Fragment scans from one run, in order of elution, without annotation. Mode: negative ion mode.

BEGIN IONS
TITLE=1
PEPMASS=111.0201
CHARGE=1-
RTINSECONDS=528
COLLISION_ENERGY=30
111.010 28
111.020 100
END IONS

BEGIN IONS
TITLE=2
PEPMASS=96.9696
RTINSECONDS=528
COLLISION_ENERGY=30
78.959 100
78.965 17
96.970 40
END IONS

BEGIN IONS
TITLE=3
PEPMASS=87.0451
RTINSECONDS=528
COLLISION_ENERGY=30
83.616 30
87.046 100
END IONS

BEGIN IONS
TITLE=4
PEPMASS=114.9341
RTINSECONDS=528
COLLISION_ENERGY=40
84.938 2
97.931 22
114.934 100
END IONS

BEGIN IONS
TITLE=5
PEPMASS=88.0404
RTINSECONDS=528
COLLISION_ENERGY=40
77.388 9
88.040 100
END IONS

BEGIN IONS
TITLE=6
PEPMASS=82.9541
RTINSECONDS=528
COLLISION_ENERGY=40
66.959 2
82.954 100
END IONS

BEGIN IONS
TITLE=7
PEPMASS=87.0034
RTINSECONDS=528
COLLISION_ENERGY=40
59.618 4
64.628 5
68.449 5
72.578 4
87.003 100
END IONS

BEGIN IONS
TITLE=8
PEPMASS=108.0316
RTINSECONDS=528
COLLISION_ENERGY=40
59.218 16
66.010 100
75.640 17
108.032 100
END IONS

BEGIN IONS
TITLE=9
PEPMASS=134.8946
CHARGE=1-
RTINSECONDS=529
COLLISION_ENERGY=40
66.010 6
92.027 1
93.021 3
93.035 2
99.926 4
108.032 4
120.022 1
134.895 100
END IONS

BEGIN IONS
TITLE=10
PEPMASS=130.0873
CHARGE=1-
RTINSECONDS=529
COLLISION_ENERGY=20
80.306 6
92.610 7
130.087 100
END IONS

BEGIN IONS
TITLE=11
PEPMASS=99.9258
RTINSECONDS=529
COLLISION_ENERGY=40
64.233 3
75.687 3
86.253 3
92.009 3
99.926 100
END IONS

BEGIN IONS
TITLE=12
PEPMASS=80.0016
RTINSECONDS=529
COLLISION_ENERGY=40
62.652 3
80.002 100
END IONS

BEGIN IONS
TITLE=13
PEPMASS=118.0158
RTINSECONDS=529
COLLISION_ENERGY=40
66.010 3
90.010 12
100.926 100
118.016 37
END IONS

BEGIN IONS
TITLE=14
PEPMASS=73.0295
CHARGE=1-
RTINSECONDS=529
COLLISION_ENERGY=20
51.384 91
57.046 100
64.107 91
END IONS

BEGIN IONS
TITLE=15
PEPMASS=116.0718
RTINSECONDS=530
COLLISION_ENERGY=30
99.926 100
116.071 17
END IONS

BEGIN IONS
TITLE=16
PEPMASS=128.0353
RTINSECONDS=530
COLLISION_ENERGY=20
60.623 12
70.460 13
75.814 12
128.035 100
END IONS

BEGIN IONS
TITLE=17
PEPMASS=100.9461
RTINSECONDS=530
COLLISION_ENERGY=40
90.165 2
100.946 100
END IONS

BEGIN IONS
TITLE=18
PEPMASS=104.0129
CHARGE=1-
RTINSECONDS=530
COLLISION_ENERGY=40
51.659 5
57.804 5
95.756 6
104.013 100
END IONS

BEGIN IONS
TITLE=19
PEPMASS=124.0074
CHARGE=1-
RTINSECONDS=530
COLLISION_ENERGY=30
54.960 4
79.957 27
124.007 100
END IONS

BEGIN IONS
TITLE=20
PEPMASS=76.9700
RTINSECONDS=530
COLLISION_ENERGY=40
54.922 9
64.267 11
76.970 100
END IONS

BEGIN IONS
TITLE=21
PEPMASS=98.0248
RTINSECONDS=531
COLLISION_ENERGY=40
97.932 15
98.025 100
END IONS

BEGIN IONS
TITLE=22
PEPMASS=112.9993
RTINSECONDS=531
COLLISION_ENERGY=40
68.996 100
74.947 5
112.999 35
END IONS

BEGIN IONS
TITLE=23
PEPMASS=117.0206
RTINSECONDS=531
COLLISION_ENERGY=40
99.926 100
117.020 9
END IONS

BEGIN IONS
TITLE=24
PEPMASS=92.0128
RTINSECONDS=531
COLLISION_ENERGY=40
61.976 18
65.015 66
66.006 22
66.010 100
92.014 26
END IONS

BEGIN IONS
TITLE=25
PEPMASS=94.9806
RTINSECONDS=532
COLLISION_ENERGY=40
57.515 3
76.970 91
94.981 100
END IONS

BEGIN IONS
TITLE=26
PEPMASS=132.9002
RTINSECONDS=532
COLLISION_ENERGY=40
71.014 9
97.932 8
115.004 20
132.900 100
END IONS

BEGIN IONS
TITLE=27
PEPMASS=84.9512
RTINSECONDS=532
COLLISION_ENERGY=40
61.028 3
68.956 4
84.951 100
END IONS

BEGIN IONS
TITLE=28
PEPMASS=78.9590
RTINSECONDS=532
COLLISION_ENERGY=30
56.257 20
62.748 21
63.878 21
67.324 24
78.959 100
END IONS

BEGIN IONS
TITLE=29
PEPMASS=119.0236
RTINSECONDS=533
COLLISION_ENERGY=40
60.975 8
66.010 71
76.970 83
92.013 12
93.021 16
94.981 23
99.927 7
101.006 13
101.924 100
END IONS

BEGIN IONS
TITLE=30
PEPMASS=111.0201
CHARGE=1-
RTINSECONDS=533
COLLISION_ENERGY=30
68.167 23
111.020 100
END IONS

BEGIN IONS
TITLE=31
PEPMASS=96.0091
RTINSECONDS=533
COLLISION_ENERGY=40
56.063 11
77.970 28
96.009 100
END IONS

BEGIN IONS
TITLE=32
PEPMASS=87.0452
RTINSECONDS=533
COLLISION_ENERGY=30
69.162 24
80.779 28
82.397 31
87.045 100
END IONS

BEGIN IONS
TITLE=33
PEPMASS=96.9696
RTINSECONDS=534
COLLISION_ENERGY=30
78.959 100
78.966 28
96.969 51
END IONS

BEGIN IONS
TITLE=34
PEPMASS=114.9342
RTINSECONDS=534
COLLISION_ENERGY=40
84.939 1
97.931 21
99.926 2
114.934 100
END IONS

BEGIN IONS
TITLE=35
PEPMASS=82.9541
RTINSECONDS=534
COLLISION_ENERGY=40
51.915 1
66.959 2
82.954 100
END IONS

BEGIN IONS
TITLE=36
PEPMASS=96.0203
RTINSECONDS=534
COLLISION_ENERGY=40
77.970 3
96.021 100
END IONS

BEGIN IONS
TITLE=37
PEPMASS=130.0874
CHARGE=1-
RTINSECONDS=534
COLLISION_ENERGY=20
68.199 8
86.459 7
93.262 6
130.087 100
END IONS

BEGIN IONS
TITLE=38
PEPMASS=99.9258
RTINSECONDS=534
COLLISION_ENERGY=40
99.926 100
END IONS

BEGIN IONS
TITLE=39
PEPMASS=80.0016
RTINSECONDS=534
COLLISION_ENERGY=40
63.439 2
80.002 100
END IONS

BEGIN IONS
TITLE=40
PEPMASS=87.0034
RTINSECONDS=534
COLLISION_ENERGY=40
53.857 4
62.408 4
67.224 4
87.003 100
END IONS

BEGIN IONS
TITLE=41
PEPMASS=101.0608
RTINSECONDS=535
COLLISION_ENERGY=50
84.952 8
101.061 100
END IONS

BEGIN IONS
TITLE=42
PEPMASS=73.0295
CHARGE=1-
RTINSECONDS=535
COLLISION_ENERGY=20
52.714 90
71.347 100
END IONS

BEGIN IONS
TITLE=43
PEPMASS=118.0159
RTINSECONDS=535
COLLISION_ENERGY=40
66.010 3
90.010 14
100.926 100
101.924 3
118.016 38
END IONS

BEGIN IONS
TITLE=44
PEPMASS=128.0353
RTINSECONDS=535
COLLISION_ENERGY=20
55.763 9
57.141 10
59.343 11
125.451 11
128.036 100
END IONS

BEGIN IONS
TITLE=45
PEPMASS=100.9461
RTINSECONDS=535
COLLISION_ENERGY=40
69.113 3
73.718 3
100.946 100
END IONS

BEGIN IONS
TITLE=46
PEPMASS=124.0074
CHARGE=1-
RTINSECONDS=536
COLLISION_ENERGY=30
73.119 4
79.957 28
81.291 4
124.007 100
END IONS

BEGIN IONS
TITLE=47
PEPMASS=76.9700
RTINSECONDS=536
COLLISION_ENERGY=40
76.970 100
END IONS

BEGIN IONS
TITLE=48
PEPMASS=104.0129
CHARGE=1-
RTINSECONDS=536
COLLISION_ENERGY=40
52.835 5
55.807 6
63.988 5
72.685 5
75.108 5
104.013 100
END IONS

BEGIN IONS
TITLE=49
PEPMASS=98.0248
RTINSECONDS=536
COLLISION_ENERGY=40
56.067 6
58.973 7
83.028 6
95.890 6
98.025 100
END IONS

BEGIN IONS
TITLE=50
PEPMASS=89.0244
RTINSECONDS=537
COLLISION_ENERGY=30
89.024 100
END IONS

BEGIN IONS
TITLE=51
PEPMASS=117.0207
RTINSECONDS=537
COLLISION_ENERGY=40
99.926 100
117.021 7
END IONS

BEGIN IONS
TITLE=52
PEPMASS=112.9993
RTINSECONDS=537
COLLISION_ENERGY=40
58.956 5
68.996 100
112.999 29
END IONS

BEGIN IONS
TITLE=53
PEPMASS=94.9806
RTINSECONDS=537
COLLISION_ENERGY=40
76.970 100
94.981 68
END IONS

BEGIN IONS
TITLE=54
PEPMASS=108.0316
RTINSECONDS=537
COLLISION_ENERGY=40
66.010 56
108.032 100
END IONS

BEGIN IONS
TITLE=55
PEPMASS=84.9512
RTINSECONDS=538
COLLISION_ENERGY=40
64.089 4
84.951 100
END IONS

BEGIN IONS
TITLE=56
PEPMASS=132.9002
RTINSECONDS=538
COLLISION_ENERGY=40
97.932 5
105.032 4
115.004 8
132.900 100
END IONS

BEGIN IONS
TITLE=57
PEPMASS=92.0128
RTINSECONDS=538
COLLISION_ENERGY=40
52.371 36
55.747 35
65.015 92
66.010 100
84.672 37
END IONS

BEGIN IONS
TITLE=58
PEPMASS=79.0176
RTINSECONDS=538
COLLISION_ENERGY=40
78.919 32
78.959 36
78.966 12
79.018 100
END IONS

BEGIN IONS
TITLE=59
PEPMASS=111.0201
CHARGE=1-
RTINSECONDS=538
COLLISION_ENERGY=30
60.066 17
111.020 100
END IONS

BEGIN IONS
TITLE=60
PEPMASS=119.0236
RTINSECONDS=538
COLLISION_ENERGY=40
60.975 7
61.988 10
66.010 50
76.970 100
92.013 18
93.021 18
94.981 19
101.007 13
101.924 83
101.930 14
END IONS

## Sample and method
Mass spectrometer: Thermo Orbitrap Exploris 120
Sample: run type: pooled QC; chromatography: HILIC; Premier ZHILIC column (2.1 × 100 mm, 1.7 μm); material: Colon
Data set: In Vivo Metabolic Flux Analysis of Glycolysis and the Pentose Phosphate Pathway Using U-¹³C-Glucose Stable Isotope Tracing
